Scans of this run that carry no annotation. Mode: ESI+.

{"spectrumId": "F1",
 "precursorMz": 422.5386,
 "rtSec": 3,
 "MZ": [309.9478, 167.0230, 149.0143, 131.0013, 112.9923, 98.9757],
 "i": [27, 37, 91, 100, 28, 21]}

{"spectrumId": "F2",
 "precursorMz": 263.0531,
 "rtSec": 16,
 "MZ": [246.0976, 228.0870, 169.0691, 168.0661, 166.0872, 140.0713, 123.0680, 122.0600, 96.0460],
 "i": [5, 24, 8, 100, 10, 7, 13, 10, 4]}

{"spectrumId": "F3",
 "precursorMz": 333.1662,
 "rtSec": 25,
 "MZ": [333.1658, 202.0708, 150.0635, 149.0600, 140.1064, 105.0345],
 "i": [5, 8, 15, 100, 13, 27]}

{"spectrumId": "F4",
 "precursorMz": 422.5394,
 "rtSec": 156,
 "MZ": [167.0212, 150.0097, 149.0134, 131.0027],
 "i": [69, 24, 100, 93]}

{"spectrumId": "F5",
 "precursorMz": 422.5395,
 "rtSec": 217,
 "MZ": [261.1057, 167.0215, 149.0104, 131.0034],
 "i": [22, 72, 75, 100]}

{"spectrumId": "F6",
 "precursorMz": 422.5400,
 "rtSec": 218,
 "MZ": [409.8500, 307.9962, 277.0613, 167.0234, 149.0113, 131.0021, 112.9923, 98.9756],
 "i": [30, 19, 30, 33, 100, 71, 32, 19]}

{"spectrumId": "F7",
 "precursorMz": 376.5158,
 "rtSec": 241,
 "MZ": [248.0804, 231.1678, 219.1503, 149.0625, 149.0202, 121.0833, 120.0815],
 "i": [6, 7, 35, 15, 6, 10, 100]}

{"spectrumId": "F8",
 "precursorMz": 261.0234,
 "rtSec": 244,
 "MZ": [202.9926, 186.9889, 184.9895, 167.0234, 166.9796, 158.0963, 156.9901, 153.0075, 149.0136, 131.0021, 112.9921, 100.9957, 98.9746],
 "i": [5, 7, 12, 33, 8, 7, 6, 6, 100, 88, 8, 5, 6]}

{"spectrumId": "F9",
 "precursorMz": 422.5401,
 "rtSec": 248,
 "MZ": [393.9746, 167.0224, 149.0134, 131.0024, 112.9924],
 "i": [12, 28, 69, 100, 15]}

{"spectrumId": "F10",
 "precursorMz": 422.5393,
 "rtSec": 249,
 "MZ": [180.9888, 167.0213, 152.9973, 149.0134, 131.0023, 112.9902],
 "i": [16, 32, 16, 100, 78, 26]}

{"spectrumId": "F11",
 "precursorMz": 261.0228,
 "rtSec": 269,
 "MZ": [205.0576, 184.9863, 167.0237, 166.9685, 149.0123, 134.9958, 131.0023, 112.9907, 100.9920, 98.9761],
 "i": [5, 11, 51, 7, 90, 8, 100, 11, 6, 10]}

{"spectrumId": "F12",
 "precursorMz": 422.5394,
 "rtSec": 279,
 "MZ": [393.9717, 377.0157, 167.0225, 149.0124, 134.9937, 131.0032, 112.9928],
 "i": [22, 16, 37, 100, 18, 97, 15]}

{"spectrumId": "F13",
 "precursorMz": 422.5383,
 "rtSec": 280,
 "MZ": [291.9407, 180.9868, 167.0248, 149.0126, 131.0026],
 "i": [12, 14, 28, 53, 100]}

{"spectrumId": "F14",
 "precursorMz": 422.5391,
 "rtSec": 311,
 "MZ": [233.0364, 180.9901, 167.0702, 167.0228, 151.0755, 149.0130, 131.0031, 119.0029],
 "i": [20, 17, 58, 52, 17, 63, 100, 17]}

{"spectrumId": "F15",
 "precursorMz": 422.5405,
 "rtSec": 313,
 "MZ": [415.9653, 393.9738, 167.0705, 167.0241, 149.0130, 131.0025],
 "i": [19, 24, 29, 45, 96, 100]}

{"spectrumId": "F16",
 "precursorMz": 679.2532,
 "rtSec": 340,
 "MZ": [622.0263, 366.1399, 365.1363, 338.1074, 337.1037],
 "i": [6, 24, 100, 6, 38]}

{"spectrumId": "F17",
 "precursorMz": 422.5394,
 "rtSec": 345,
 "MZ": [180.9886, 167.0226, 162.9805, 149.0117, 131.0011, 112.9908, 98.9763],
 "i": [19, 26, 17, 100, 80, 22, 20]}

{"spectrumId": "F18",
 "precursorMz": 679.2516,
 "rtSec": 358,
 "MZ": [622.0248, 367.1371, 366.1388, 365.1367, 338.1088, 337.1045],
 "i": [5, 4, 21, 100, 9, 41]}

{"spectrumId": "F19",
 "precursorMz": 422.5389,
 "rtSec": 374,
 "MZ": [330.1659, 329.1679, 167.0200, 149.0122, 131.0017],
 "i": [15, 48, 29, 100, 70]}

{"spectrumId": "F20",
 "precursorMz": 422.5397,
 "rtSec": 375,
 "MZ": [180.9915, 167.0225, 149.0127, 134.9972, 131.0020],
 "i": [14, 50, 100, 18, 83]}

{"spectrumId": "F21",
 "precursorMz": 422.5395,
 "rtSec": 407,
 "MZ": [167.0228, 149.0127, 131.0045, 98.9750],
 "i": [52, 100, 65, 11]}

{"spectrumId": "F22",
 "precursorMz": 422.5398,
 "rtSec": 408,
 "MZ": [393.9678, 180.9897, 167.0213, 149.0124, 131.0022, 112.9902, 98.9759],
 "i": [15, 23, 31, 96, 100, 19, 16]}

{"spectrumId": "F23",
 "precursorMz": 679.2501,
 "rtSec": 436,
 "MZ": [622.0311, 367.1456, 366.1388, 365.1378, 338.1032, 337.1064],
 "i": [4, 6, 28, 100, 11, 53]}

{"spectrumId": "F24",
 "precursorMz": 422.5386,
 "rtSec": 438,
 "MZ": [420.1866, 322.1454, 321.1447, 270.9856, 221.0581, 167.0216, 149.0130, 146.9819, 131.0020, 112.9920, 98.9759],
 "i": [13, 15, 100, 7, 26, 22, 29, 55, 42, 8, 12]}

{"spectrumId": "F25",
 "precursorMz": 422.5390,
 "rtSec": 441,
 "MZ": [415.9773, 180.9901, 167.0224, 149.0116, 146.9845, 131.0016, 112.9905],
 "i": [21, 34, 29, 75, 25, 100, 24]}

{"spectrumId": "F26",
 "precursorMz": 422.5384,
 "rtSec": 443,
 "MZ": [413.9800, 167.0235, 149.0123, 131.0026, 112.9906],
 "i": [35, 84, 100, 75, 26]}

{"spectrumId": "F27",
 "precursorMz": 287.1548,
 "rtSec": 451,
 "MZ": [198.1176, 182.0902, 181.0858, 180.0810, 149.0144, 131.0029],
 "i": [5, 4, 25, 100, 11, 5]}

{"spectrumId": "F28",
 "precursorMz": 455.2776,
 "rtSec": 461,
 "MZ": [455.2782, 315.1740],
 "i": [100, 3]}

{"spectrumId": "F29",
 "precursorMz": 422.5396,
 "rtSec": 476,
 "MZ": [376.5218, 337.5055, 327.5000, 318.5077, 167.0249, 149.0134, 131.0020],
 "i": [28, 20, 32, 21, 44, 100, 70]}

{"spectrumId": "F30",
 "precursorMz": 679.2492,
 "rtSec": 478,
 "MZ": [367.1441, 366.1399, 365.1360, 338.1116, 337.1049],
 "i": [5, 18, 100, 8, 62]}

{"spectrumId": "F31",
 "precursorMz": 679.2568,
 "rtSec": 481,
 "MZ": [367.1418, 366.1415, 365.1374, 338.1068, 337.1055],
 "i": [5, 23, 100, 13, 49]}

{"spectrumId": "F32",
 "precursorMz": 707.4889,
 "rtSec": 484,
 "MZ": [707.4916, 366.1452, 365.1378, 337.1040, 291.2389],
 "i": [100, 4, 14, 4, 3]}

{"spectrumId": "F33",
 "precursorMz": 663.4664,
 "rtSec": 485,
 "MZ": [663.4667, 622.0292],
 "i": [100, 4]}

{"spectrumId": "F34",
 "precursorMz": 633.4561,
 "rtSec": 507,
 "MZ": [633.4542, 337.1110],
 "i": [100, 4]}

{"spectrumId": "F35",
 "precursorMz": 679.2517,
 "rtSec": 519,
 "MZ": [622.0294, 366.1416, 365.1370, 338.1070, 337.1051],
 "i": [4, 24, 100, 8, 61]}

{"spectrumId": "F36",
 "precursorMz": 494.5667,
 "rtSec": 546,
 "MZ": [494.5665, 362.1951],
 "i": [100, 2]}

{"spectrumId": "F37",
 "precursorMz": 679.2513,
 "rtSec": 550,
 "MZ": [366.1410, 365.1364, 338.1076, 337.1042],
 "i": [19, 100, 8, 45]}

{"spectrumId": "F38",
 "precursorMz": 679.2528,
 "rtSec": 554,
 "MZ": [367.1369, 366.1377, 365.1366, 338.1135, 337.1042],
 "i": [5, 23, 100, 15, 56]}

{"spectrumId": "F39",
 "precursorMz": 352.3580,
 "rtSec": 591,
 "MZ": [352.3578, 100.0755],
 "i": [100, 16]}

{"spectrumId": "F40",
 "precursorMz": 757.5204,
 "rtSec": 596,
 "MZ": [757.5183, 337.1048, 184.0735],
 "i": [100, 10, 4]}

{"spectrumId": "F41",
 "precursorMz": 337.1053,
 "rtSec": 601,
 "MZ": [337.1039, 263.8866, 238.8844, 210.8881, 88.0761],
 "i": [100, 4, 4, 3, 21]}

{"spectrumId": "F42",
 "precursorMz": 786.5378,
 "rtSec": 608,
 "MZ": [786.5386, 679.4635, 563.3769, 365.1335, 337.1039, 244.1720, 184.0760],
 "i": [100, 3, 5, 7, 4, 4, 6]}

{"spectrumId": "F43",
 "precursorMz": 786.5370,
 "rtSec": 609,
 "MZ": [786.5390, 563.3863, 447.2961, 365.1342, 337.1046, 284.8118, 203.0593, 184.0689],
 "i": [100, 5, 5, 13, 11, 5, 5, 5]}

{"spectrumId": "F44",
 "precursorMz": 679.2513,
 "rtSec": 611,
 "MZ": [366.1395, 365.1368, 338.1059, 337.1058],
 "i": [23, 100, 15, 51]}

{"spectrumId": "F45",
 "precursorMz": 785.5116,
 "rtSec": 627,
 "MZ": [785.5122, 766.4954, 707.4573, 417.2502, 337.1045, 190.9010, 177.1211, 99.0820, 87.0447],
 "i": [100, 4, 4, 4, 12, 7, 5, 4, 5]}

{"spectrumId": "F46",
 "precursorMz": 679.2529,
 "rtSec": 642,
 "MZ": [366.1434, 365.1372, 365.0805, 338.1097, 337.1072],
 "i": [17, 100, 4, 8, 44]}

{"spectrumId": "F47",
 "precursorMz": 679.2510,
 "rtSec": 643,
 "MZ": [366.1393, 365.1366, 365.0392, 338.1103, 337.1063],
 "i": [27, 100, 4, 11, 37]}

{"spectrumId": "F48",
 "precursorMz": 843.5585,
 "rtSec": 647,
 "MZ": [843.5542, 820.5351, 765.4968, 707.4545, 649.4128, 475.2886, 365.1416, 338.1080, 337.1033, 157.1123],
 "i": [100, 3, 4, 3, 4, 5, 6, 6, 29, 3]}

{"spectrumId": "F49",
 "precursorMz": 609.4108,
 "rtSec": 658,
 "MZ": [609.4145, 606.4334, 313.1961],
 "i": [100, 5, 5]}

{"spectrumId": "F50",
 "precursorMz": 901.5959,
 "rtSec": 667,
 "MZ": [901.5975, 899.6187, 899.1117, 766.5081, 765.4886, 707.4547, 649.4147, 591.3708, 533.3311, 476.2848, 475.2867, 418.2511, 417.2455, 337.1068, 206.1358, 200.1204, 157.1221, 99.0809],
 "i": [100, 5, 3, 2, 3, 3, 4, 3, 3, 2, 4, 2, 4, 9, 2, 5, 2, 2]}

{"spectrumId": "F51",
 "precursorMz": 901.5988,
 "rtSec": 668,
 "MZ": [901.5956, 899.6168, 707.4532, 649.4096, 592.3746, 591.3734, 533.3331, 531.3118, 475.2939, 417.2465, 337.1066, 87.0437],
 "i": [100, 4, 5, 3, 4, 3, 3, 2, 5, 5, 5, 3]}

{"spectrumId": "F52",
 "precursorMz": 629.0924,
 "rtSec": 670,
 "MZ": [629.0920, 447.2968, 337.1020, 331.2141],
 "i": [100, 6, 9, 5]}

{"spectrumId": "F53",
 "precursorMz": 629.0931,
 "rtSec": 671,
 "MZ": [629.0933, 626.3898, 505.3316, 409.2677, 389.2496, 337.1039],
 "i": [100, 4, 5, 5, 4, 5]}

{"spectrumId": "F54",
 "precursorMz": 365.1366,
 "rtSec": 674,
 "MZ": [365.1374, 243.0975],
 "i": [100, 10]}

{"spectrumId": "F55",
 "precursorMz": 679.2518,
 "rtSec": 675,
 "MZ": [677.4066, 366.1395, 365.1373, 338.1120, 337.1046],
 "i": [4, 28, 100, 9, 60]}

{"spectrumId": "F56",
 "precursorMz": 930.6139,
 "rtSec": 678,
 "MZ": [930.6160, 928.6442, 882.6038, 823.5474, 765.4927, 707.4515, 649.4186, 647.3892, 591.3699, 533.3340, 475.2908, 417.2436, 337.1051, 101.0984, 87.0443],
 "i": [100, 4, 2, 3, 4, 4, 3, 2, 3, 3, 4, 3, 5, 2, 5]}

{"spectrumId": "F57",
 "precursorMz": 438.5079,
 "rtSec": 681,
 "MZ": [438.5044, 135.0037, 132.9859],
 "i": [100, 5, 5]}

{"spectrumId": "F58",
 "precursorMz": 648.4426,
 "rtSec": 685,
 "MZ": [648.4401, 338.1073, 337.1052],
 "i": [33, 12, 100]}

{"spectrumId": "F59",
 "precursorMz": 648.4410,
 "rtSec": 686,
 "MZ": [648.4397, 338.1075, 337.1051],
 "i": [32, 13, 100]}

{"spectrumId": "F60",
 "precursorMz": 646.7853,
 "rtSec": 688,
 "MZ": [632.4198, 338.1090, 337.1050],
 "i": [4, 8, 100]}

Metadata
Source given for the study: food fermentation metagenome
Mass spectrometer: maXis
Preparation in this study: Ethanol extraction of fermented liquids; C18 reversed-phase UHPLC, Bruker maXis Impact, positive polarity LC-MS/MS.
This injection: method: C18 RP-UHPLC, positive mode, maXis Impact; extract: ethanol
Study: GFOP - Food - Plate3 fermentedLQ
